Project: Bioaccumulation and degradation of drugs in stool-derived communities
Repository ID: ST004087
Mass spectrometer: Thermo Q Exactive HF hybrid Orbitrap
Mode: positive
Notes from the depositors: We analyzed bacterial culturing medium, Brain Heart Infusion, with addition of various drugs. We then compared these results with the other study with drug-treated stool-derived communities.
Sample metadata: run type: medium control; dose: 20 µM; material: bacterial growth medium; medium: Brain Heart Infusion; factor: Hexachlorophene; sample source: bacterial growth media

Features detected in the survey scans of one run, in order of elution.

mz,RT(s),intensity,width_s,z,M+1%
311.1352,168,4.3e5,3,-,-
84.0448,168,4.6e6,2,-,-
109.0690,168,3.2e6,2,-,-
333.1920,168,3.0e6,3,-,-
325.0430,168,1.5e6,3,-,-
83.0608,168,1.2e6,3,-,-
239.1392,168,1.1e6,4,-,-
61.0317,168,8.9e5,2,-,-
598.3928,168,8.7e5,1,-,-
660.3206,168,7.7e5,3,-,-
423.2352,168,6.9e5,6,-,-
467.2620,168,6.5e5,4,-,-
61.0326,168,6.3e5,2,-,-
261.1939,168,6.3e5,5,-,-
136.0619,168,5.8e5,6,-,-
213.0161,168,5.2e5,2,-,-
296.1602,168,5.1e5,2,-,-
89.0601,168,4.0e5,13,-,-
362.1558,169,3.2e6,2,-,-
431.2137,169,2.1e6,8,-,-
192.0868,169,1.3e6,3,-,-
274.1397,169,1.3e6,3,-,-
98.0240,169,1.2e6,2,-,-
227.1029,169,1.1e6,3,-,-
780.4977,169,9.3e5,2,-,-
390.1985,169,9.3e5,1,-,-
248.1132,169,9.1e5,3,-,-
504.2300,169,8.9e5,2,-,-
488.3074,169,7.5e5,5,-,-
342.0702,169,7.1e5,2,-,-
297.1079,169,5.6e5,2,-,-
72.0511,169,5.4e5,4,-,-
63.2034,169,4.8e5,2,-,-
144.0656,169,4.5e5,7,-,-
319.1401,169,2.2e6,2,-,-
588.2989,169,1.9e6,3,-,-
436.2406,169,1.9e6,2,-,-
428.2868,169,1.7e6,3,-,-
606.2622,169,1.2e6,2,-,-
199.0826,169,1.2e6,2,-,-
398.2041,169,1.1e6,2,-,-
531.2772,169,1.1e6,2,-,-
299.1006,169,9.9e5,2,-,-
387.1989,169,9.5e5,2,-,-
74.0242,169,9.1e5,5,-,-
65.0485,169,8.5e5,3,-,-
226.1550,169,8.1e5,5,-,-
155.0428,169,8.0e5,2,-,-
359.1563,169,6.6e5,1,-,-
72.0500,169,6.3e5,4,-,-
65.0495,169,6.2e5,3,-,-
67.2896,169,3.5e5,1,-,-
631.3233,169,4.6e6,2,1,41
389.2508,169,3.4e6,3,1,18
385.1291,169,3.2e6,2,-,-
151.0794,169,2.6e6,2,-,-
620.2774,169,2.0e6,2,-,-
302.1351,169,1.9e6,3,-,-
149.0576,169,1.5e6,2,-,-
453.2457,169,1.5e6,3,-,-
248.1242,169,1.2e6,3,-,-
134.0579,169,1.2e6,2,-,-
162.0761,169,1.2e6,5,-,-
289.1510,169,1.1e6,3,-,-
131.0341,169,1.0e6,2,-,-
370.2085,169,1.0e6,6,-,-
150.0762,169,8.7e5,1,-,-
239.1505,169,8.1e5,3,-,-
70.0293,169,7.7e5,2,-,-
377.2217,169,7.5e5,2,-,-
483.2563,169,7.4e5,2,-,-
417.1979,169,7.4e5,2,-,-
85.0288,169,7.1e5,2,-,-
171.0765,169,7.0e5,2,-,-
391.1823,169,6.4e5,4,-,-
509.2724,169,6.3e5,2,-,-
367.1717,169,5.3e5,1,-,-
446.2981,169,5.0e5,4,-,-
346.1613,169,4.5e5,3,-,-
256.1657,169,3.8e5,2,-,-
188.1758,170,4.5e6,2,-,-
201.0871,170,2.8e6,2,-,-
282.1184,170,2.7e6,4,1,15
678.3207,170,2.7e6,2,1,30
275.1251,170,1.6e6,3,-,-
402.2714,170,1.5e6,3,-,-
343.1727,170,1.3e6,2,-,-
393.2247,170,1.2e6,2,-,-
189.0870,170,1.1e6,2,-,-
460.3133,170,7.2e5,7,-,-
457.2410,170,6.1e5,8,-,-
442.3026,170,5.1e5,2,-,-
476.2356,170,4.3e5,8,-,-
203.1392,170,4.5e6,2,-,-
159.0765,170,4.4e6,4,1,6
238.1551,170,3.4e6,2,-,-
301.1507,170,3.3e6,2,-,-
566.2935,170,2.6e6,2,1,31
364.1538,170,2.1e6,2,-,-
283.6503,170,2.0e6,2,-,-
379.2090,170,1.7e6,2,-,-
408.2344,170,1.7e6,2,-,-
218.1864,170,1.5e6,2,-,-
198.0526,170,1.5e6,2,-,-
373.2562,170,1.4e6,2,-,-
359.1925,170,1.3e6,2,-,-
419.1771,170,1.1e6,2,-,-
354.2138,170,1.1e6,2,-,-
228.1707,170,1.0e6,2,-,-
186.1239,170,9.6e5,2,-,-
371.2401,170,8.0e5,2,-,-
254.1501,170,7.9e5,2,-,-
422.2395,170,7.6e5,3,-,-
388.2190,170,6.5e5,3,-,-
545.2573,170,5.1e5,2,-,-
264.1687,170,5.0e5,3,-,-
474.2919,170,4.9e5,5,-,-
395.7449,170,4.4e5,3,-,-
326.1824,171,4.1e6,3,1,16
204.0980,171,2.6e6,2,-,-
458.2245,171,2.3e6,3,1,15
131.1292,171,2.1e6,2,-,-
212.1394,171,2.1e6,2,-,-
227.6549,171,1.9e6,3,2,26
415.1938,171,1.5e6,2,1,28
447.2276,171,1.4e6,2,2,55
365.2186,171,8.0e5,3,-,-
529.2739,171,6.3e5,1,-,-
99.3035,171,6.0e5,3,-,-
360.2244,171,5.9e5,3,-,-
272.1971,171,5.1e5,4,-,-
272.1242,171,4.7e5,2,-,-
558.2899,171,4.3e5,7,-,-
62.0606,171,3.8e5,2,-,-
552.2304,171,4.6e6,2,1,28
644.3072,171,4.0e6,2,1,33
170.0925,171,3.7e6,2,-,-
454.3027,171,3.0e6,3,1,22
274.2125,171,2.7e6,2,-,-
723.3648,171,2.5e6,2,3,110
713.4193,171,2.3e6,2,1,42
211.1078,171,1.3e6,3,-,-
511.2505,171,1.3e6,4,1,31
343.2342,171,1.2e6,4,-,-
533.2673,171,8.6e5,2,2,74
164.1289,171,7.2e5,2,-,-
374.2037,171,5.8e5,4,-,-
458.2974,171,5.6e5,5,-,-
137.6100,171,5.5e5,2,-,-
411.2353,171,3.9e5,2,-,-
334.1610,171,4.4e6,2,1,14
290.1347,171,3.6e6,3,1,15
341.2185,171,2.9e6,3,1,17
315.1662,171,1.8e6,2,-,-
213.1711,171,1.3e6,2,-,-
319.1500,171,1.2e6,2,-,-
519.2930,171,1.1e6,3,-,-
351.2030,171,1.0e6,3,-,-
131.3328,171,6.5e5,3,-,-
434.2245,171,5.5e5,3,-,-
131.3358,171,4.6e5,2,-,-
157.1336,171,4.6e5,3,-,-
346.2091,171,4.3e5,4,-,-
355.7137,171,4.2e5,2,-,-
451.2305,171,4.0e5,3,-,-
473.3088,171,3.4e5,5,-,-
252.1079,172,3.8e6,6,1,11
463.2036,172,2.2e6,2,-,-
387.1873,172,1.9e6,2,-,-
234.0974,172,1.8e6,5,-,-
348.0706,172,1.8e6,2,-,-
278.1349,172,1.3e6,3,-,-
450.2573,172,1.2e6,3,-,-
502.2986,172,1.2e6,2,1,25
679.6851,172,1.0e6,2,3,116
288.2278,172,9.4e5,2,-,-
287.1172,172,9.0e5,2,-,-
428.2144,172,7.9e5,4,-,-
251.6529,172,6.5e5,2,-,-
372.1879,172,6.1e5,6,-,-
427.2302,172,5.6e5,4,-,-
369.7291,172,5.4e5,2,-,-
488.2832,172,5.0e5,4,-,-
507.2693,172,4.9e5,2,-,-
405.7818,172,4.7e5,2,-,-
103.1233,172,4.5e5,2,-,-
452.2502,172,4.4e5,3,-,-
268.1656,172,4.0e5,4,-,-
404.2335,172,3.9e5,7,-,-
442.7477,172,2.4e6,2,2,46
428.2618,172,2.2e6,2,1,19
443.2181,172,1.8e6,2,2,45
365.1055,172,1.3e6,2,-,-
409.2199,172,1.2e6,2,-,-
559.2723,172,1.2e6,2,-,-
267.1012,172,1.0e6,3,-,-
403.1823,172,1.0e6,3,-,-
358.1722,172,9.5e5,3,-,-
214.6344,172,7.9e5,2,-,-
485.2351,172,7.3e5,3,-,-
318.1298,172,7.0e5,5,-,-
325.1131,172,6.6e5,2,-,-
409.2440,172,6.3e5,2,-,-
432.2820,172,5.5e5,6,-,-
373.1829,172,5.5e5,2,-,-
757.3748,172,5.5e5,3,-,-
303.1742,172,5.2e5,2,-,-
529.3347,172,4.7e5,2,-,-
223.0747,172,4.5e5,3,-,-
423.2230,172,4.5e5,3,-,-
486.2923,172,4.3e5,2,-,-
414.2714,173,3.8e6,2,1,18
405.1981,173,3.6e6,3,1,19
375.2355,173,3.3e6,3,1,13
661.3312,173,2.9e6,2,3,132
416.2141,173,2.9e6,2,1,19
443.7429,173,2.8e6,3,2,58
600.2989,173,2.5e6,2,1,32
418.2661,173,2.1e6,2,1,18
294.1673,173,2.1e6,2,-,-
398.2037,173,1.6e6,2,-,-
187.1260,173,1.6e6,3,-,-
724.3149,173,1.5e6,2,1,42
198.0874,173,1.1e6,3,-,-
444.2816,173,1.1e6,4,-,-
147.5873,173,1.1e6,2,-,-
381.2134,173,1.0e6,3,-,-
300.1667,173,9.5e5,2,-,-
250.1656,173,7.7e5,2,-,-
465.2014,173,7.6e5,2,-,-
352.7267,173,6.7e5,2,-,-
421.1929,173,6.5e5,2,-,-
297.1922,173,5.8e5,2,-,-
318.2027,173,5.2e5,4,-,-
596.3770,173,5.0e5,3,-,-
515.3186,173,5.0e5,2,-,-
369.2498,173,4.1e6,2,1,22
179.1285,173,3.9e6,2,2,18
357.2498,173,3.8e6,2,1,22
375.2237,173,3.3e6,3,1,18
185.1285,173,3.2e6,3,2,14
373.2448,173,2.7e6,3,-,-
360.6875,173,2.0e6,3,2,38
400.2556,173,1.9e6,2,-,-
617.6507,173,1.6e6,2,3,96
416.2618,173,1.5e6,3,-,-
435.2088,173,1.3e6,2,-,-
111.5591,173,1.2e6,2,-,-
384.1878,173,1.2e6,3,-,-
425.7246,173,1.1e6,2,-,-
589.2831,173,1.1e6,2,-,-
111.5616,173,8.9e5,2,-,-
626.3871,173,8.4e5,2,-,-
174.1601,173,7.9e5,3,-,-
422.7356,173,6.6e5,2,-,-
325.0432,173,5.8e5,2,-,-
349.1904,173,5.4e5,2,-,-
313.6973,173,5.0e5,2,-,-
586.2832,173,4.8e5,2,-,-
224.6231,173,4.6e5,2,-,-
402.1983,173,4.3e5,6,-,-
241.1295,173,4.3e5,2,-,-
68.5472,173,4.2e5,2,-,-
549.3036,173,3.6e6,2,1,28
402.2463,173,2.5e6,3,1,20
422.2504,173,2.3e6,2,1,24
388.2557,173,1.6e6,6,-,-
472.2903,173,1.3e6,3,-,-
383.2038,173,1.1e6,4,-,-
476.1616,173,1.0e6,1,-,-
521.2766,173,7.3e5,2,2,60
474.2676,173,6.5e5,5,-,-
318.6771,173,6.4e5,2,-,-
460.2757,173,6.2e5,3,-,-
61.5447,173,6.1e5,2,-,-
68.5461,173,5.8e5,2,-,-
548.2931,173,5.8e5,2,-,-
295.0960,173,5.5e5,3,-,-
612.3726,173,5.3e5,3,-,-
224.1394,173,5.0e5,3,-,-
61.5457,173,4.9e5,2,-,-
229.1548,173,4.5e5,2,-,-
499.2991,173,4.4e5,2,-,-
469.2414,173,3.7e5,2,-,-
205.0820,174,4.5e6,4,1,7
331.2089,174,3.9e6,2,-,-
679.3528,174,3.8e6,2,1,42
338.1825,174,3.5e6,2,1,24
382.6860,174,2.7e6,2,2,36
348.1404,174,2.4e6,2,-,-
180.0867,174,2.3e6,3,-,-
345.1769,174,2.0e6,2,-,-
275.1553,174,1.8e6,2,2,27
374.2396,174,1.7e6,8,-,-
546.2402,174,1.3e6,2,1,31
312.1670,174,1.3e6,2,-,-
462.2198,174,1.1e6,3,-,-
504.2488,174,1.1e6,2,-,-
413.7626,174,1.1e6,2,-,-
412.2189,174,9.6e5,2,-,-
455.2251,174,9.0e5,4,-,-
225.1236,174,8.8e5,2,-,-
489.2769,174,8.0e5,2,-,-
802.4458,174,7.4e5,2,1,46
489.2309,174,7.2e5,4,-,-
764.3658,174,7.1e5,1,-,-
522.2664,174,7.1e5,4,-,-
386.2037,174,6.5e5,2,-,-
257.1609,174,6.3e5,3,-,-
370.1725,174,6.0e5,3,-,-
547.2909,174,6.0e5,3,-,-
363.2011,174,5.2e5,2,-,-
456.2340,174,4.4e5,2,-,-
377.1668,174,3.9e5,4,-,-
597.3069,174,3.5e5,4,-,-
328.1063,174,3.4e6,2,-,-
163.0714,174,2.9e6,2,-,-
74.0241,174,2.5e6,2,-,-
201.0871,174,1.8e6,2,-,-
631.2761,174,1.5e6,2,1,28
490.2149,174,1.2e6,3,-,-
368.6977,174,9.3e5,2,-,-
545.2557,174,9.0e5,2,-,-
406.1821,174,7.7e5,2,-,-
187.0714,174,7.0e5,3,-,-
323.1450,174,6.5e5,4,-,-
275.1352,174,6.0e5,2,-,-
339.1400,174,5.6e5,3,-,-
729.0299,174,5.6e5,3,-,-
350.1560,174,4.8e5,2,-,-
240.0972,174,4.4e5,3,-,-
359.1563,174,4.2e5,3,-,-
344.1564,174,3.9e5,2,-,-
418.1933,174,3.4e5,3,-,-
310.1763,175,4.4e6,2,1,17
259.1402,175,3.5e6,4,-,-
178.0711,175,3.4e6,2,-,-
373.1719,175,3.1e6,2,-,-
646.6619,175,2.9e6,3,3,135
204.0980,175,2.7e6,2,-,-
405.7113,175,1.3e6,2,2,47
208.0816,175,1.1e6,2,-,-
304.6518,175,9.2e5,2,-,-
411.1614,175,7.5e5,2,-,-
485.7721,175,7.1e5,2,2,82
523.2248,175,6.6e5,3,-,-
401.7270,175,6.0e5,2,-,-
265.1948,175,5.5e5,4,-,-
222.0972,175,5.0e5,2,-,-
317.1454,175,4.9e5,3,-,-
263.6347,175,4.9e5,3,-,-
70.0293,175,4.8e5,2,-,-
449.1880,175,4.7e5,3,-,-
470.2494,175,4.7e5,2,-,-
886.4159,175,4.6e5,2,-,-
306.6897,175,4.6e5,3,-,-
132.0657,175,4.4e5,2,-,-
544.7729,175,4.2e5,2,-,-
220.6345,175,3.8e5,2,-,-
157.1085,175,4.7e6,2,2,12
295.1138,175,4.2e6,2,1,10
282.1185,175,3.7e6,2,-,-
305.1456,175,3.6e6,2,-,-
324.0593,175,3.4e6,2,-,-
133.5843,175,2.5e6,2,-,-
250.0923,175,2.3e6,2,-,-
220.0816,175,2.2e6,2,-,-
403.2302,175,1.7e6,8,-,-
274.1035,175,1.6e6,2,-,-
259.0927,175,1.5e6,2,-,-
112.0508,175,1.5e6,2,-,-
561.2518,175,1.4e6,3,1,16
192.0867,175,1.3e6,2,-,-
408.2095,175,1.3e6,2,-,-
292.1028,175,9.6e5,2,-,-
344.2008,175,8.6e5,2,-,-
590.2996,175,8.5e5,2,2,49
432.2445,175,8.4e5,7,-,-
264.1191,175,8.3e5,2,-,-
306.1296,175,8.0e5,4,-,-
283.1524,175,7.8e5,2,-,-
555.2050,175,7.7e5,2,-,-
378.1510,175,7.6e5,2,-,-
546.2892,175,7.1e5,2,-,-
556.2985,175,6.7e5,3,2,80
279.1187,175,6.4e5,2,-,-
389.2155,175,6.0e5,3,-,-
191.0663,175,5.6e5,2,-,-
277.6561,175,5.5e5,2,-,-
392.1664,175,5.1e5,2,-,-
229.0820,175,4.9e5,2,-,-
336.6910,175,4.5e5,2,-,-
700.3261,175,4.4e5,3,-,-
171.1129,175,4.4e5,2,-,-
414.1270,175,4.0e5,2,-,-
460.2520,175,3.7e5,4,-,-
197.0922,175,3.5e5,2,-,-
276.1192,175,4.5e6,2,1,13
253.1297,175,3.6e6,2,1,12
143.1054,175,3.4e6,2,-,-
